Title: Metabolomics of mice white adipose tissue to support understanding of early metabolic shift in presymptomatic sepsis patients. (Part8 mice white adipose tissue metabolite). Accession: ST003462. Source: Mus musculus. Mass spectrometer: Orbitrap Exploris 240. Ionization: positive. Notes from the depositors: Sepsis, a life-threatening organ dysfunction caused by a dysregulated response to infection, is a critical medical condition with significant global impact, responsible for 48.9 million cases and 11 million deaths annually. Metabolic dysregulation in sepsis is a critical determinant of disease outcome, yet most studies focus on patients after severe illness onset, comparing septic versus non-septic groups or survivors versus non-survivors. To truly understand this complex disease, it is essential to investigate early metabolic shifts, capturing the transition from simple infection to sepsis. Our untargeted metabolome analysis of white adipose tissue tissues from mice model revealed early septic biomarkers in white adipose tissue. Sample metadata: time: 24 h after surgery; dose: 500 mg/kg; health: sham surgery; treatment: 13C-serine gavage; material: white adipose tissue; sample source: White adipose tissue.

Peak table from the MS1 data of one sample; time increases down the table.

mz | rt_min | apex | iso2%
484.384 | 9.56 | 3.9e5 | -
440.358 | 9.57 | 5.0e5 | -
601.941 | 9.57 | 1.3e5 | -
396.332 | 9.58 | 7.9e5 | -
680.425 | 9.58 | 7.4e5 | -
352.306 | 9.58 | 6.6e5 | -
308.279 | 9.58 | 5.9e5 | -
335.279 | 9.58 | 5.8e5 | -
600.468 | 9.58 | 5.8e5 | -
284.331 | 9.58 | 5.7e5 | -
936.568 | 9.58 | 5.6e5 | 19
433.776 | 9.58 | 2.0e5 | -
408.253 | 9.58 | 1.8e5 | -
313.236 | 9.58 | 1.2e5 | -
491.307 | 9.58 | 1.2e5 | -
535.334 | 9.60 | 1.1e5 | -
236.072 | 9.60 | 1.0e5 | -
330.337 | 9.61 | 6.2e5 | -
468.787 | 9.61 | 1.2e5 | -
455.288 | 9.62 | 1.0e6 | -
892.542 | 9.62 | 7.9e5 | 16
724.451 | 9.62 | 4.3e5 | -
644.494 | 9.62 | 2.2e5 | -
298.274 | 9.62 | 1.5e5 | -
280.263 | 9.62 | 1.4e5 | -
503.822 | 9.62 | 1.2e5 | -
320.243 | 9.63 | 1.9e5 | -
341.172 | 9.63 | 1.8e5 | -
579.426 | 9.63 | 1.6e5 | -
446.774 | 9.63 | 1.1e5 | -
848.516 | 9.64 | 9.9e5 | 14
433.274 | 9.64 | 3.4e5 | -
241.216 | 9.64 | 2.1e5 | -
768.478 | 9.65 | 1.9e5 | -
405.285 | 9.66 | 8.8e5 | -
387.274 | 9.66 | 2.3e5 | -
395.277 | 9.66 | 1.6e5 | -
355.285 | 9.66 | 1.4e5 | -
298.347 | 9.66 | 1.3e5 | -
443.240 | 9.66 | 1.1e5 | -
760.463 | 9.67 | 1.3e6 | 15
375.290 | 9.67 | 5.3e5 | -
593.442 | 9.67 | 3.2e5 | -
227.164 | 9.67 | 2.2e5 | -
139.112 | 9.67 | 2.0e5 | -
199.133 | 9.67 | 1.9e5 | -
541.335 | 9.67 | 1.4e5 | -
332.279 | 9.67 | 1.3e5 | -
716.437 | 9.68 | 1.3e6 | 13
185.117 | 9.68 | 1.1e6 | -
231.159 | 9.68 | 9.1e5 | -
318.264 | 9.68 | 5.5e5 | -
397.304 | 9.68 | 3.8e5 | -
325.178 | 9.68 | 2.5e5 | -
121.101 | 9.68 | 1.4e5 | -
301.216 | 9.69 | 1.5e5 | -
420.319 | 9.69 | 1.1e5 | -
672.411 | 9.71 | 9.8e5 | 12
452.280 | 9.71 | 1.8e5 | -
269.211 | 9.71 | 1.1e5 | -
441.330 | 9.72 | 2.2e5 | -
115.039 | 9.72 | 1.3e5 | -
425.775 | 9.72 | 1.0e5 | -
415.211 | 9.72 | 1.0e5 | -
628.384 | 9.73 | 8.2e5 | -
518.324 | 9.73 | 5.0e5 | -
557.414 | 9.73 | 1.6e5 | -
71.049 | 9.73 | 1.5e5 | -
535.335 | 9.73 | 1.1e5 | -
584.358 | 9.74 | 5.5e5 | -
372.347 | 9.74 | 4.2e5 | -
540.332 | 9.74 | 3.5e5 | -
496.306 | 9.74 | 2.8e5 | -
177.112 | 9.74 | 2.0e5 | -
394.329 | 9.74 | 1.9e5 | -
444.362 | 9.75 | 8.1e5 | -
391.315 | 9.75 | 1.2e5 | -
449.318 | 9.76 | 2.7e5 | -
87.077 | 9.77 | 2.2e5 | -
343.295 | 9.78 | 2.2e5 | -
267.194 | 9.79 | 1.6e5 | -
592.360 | 9.79 | 1.0e5 | -
115.039 | 9.80 | 1.4e5 | -
406.120 | 9.81 | 2.7e5 | -
227.201 | 9.81 | 2.5e5 | -
209.190 | 9.81 | 1.9e5 | -
244.227 | 9.81 | 1.2e5 | -
535.400 | 9.83 | 1.3e5 | -
316.285 | 9.83 | 1.1e5 | -
299.222 | 9.85 | 1.3e5 | -
339.214 | 9.85 | 1.1e5 | -
383.141 | 9.86 | 2.2e5 | -
214.217 | 9.87 | 2.3e5 | -
301.238 | 9.88 | 1.5e5 | -
494.324 | 9.89 | 7.7e5 | -
343.332 | 9.90 | 7.2e5 | -
571.931 | 9.90 | 1.8e5 | -
289.237 | 9.91 | 1.7e5 | -
311.219 | 9.91 | 1.4e5 | -
115.039 | 9.92 | 1.5e5 | -
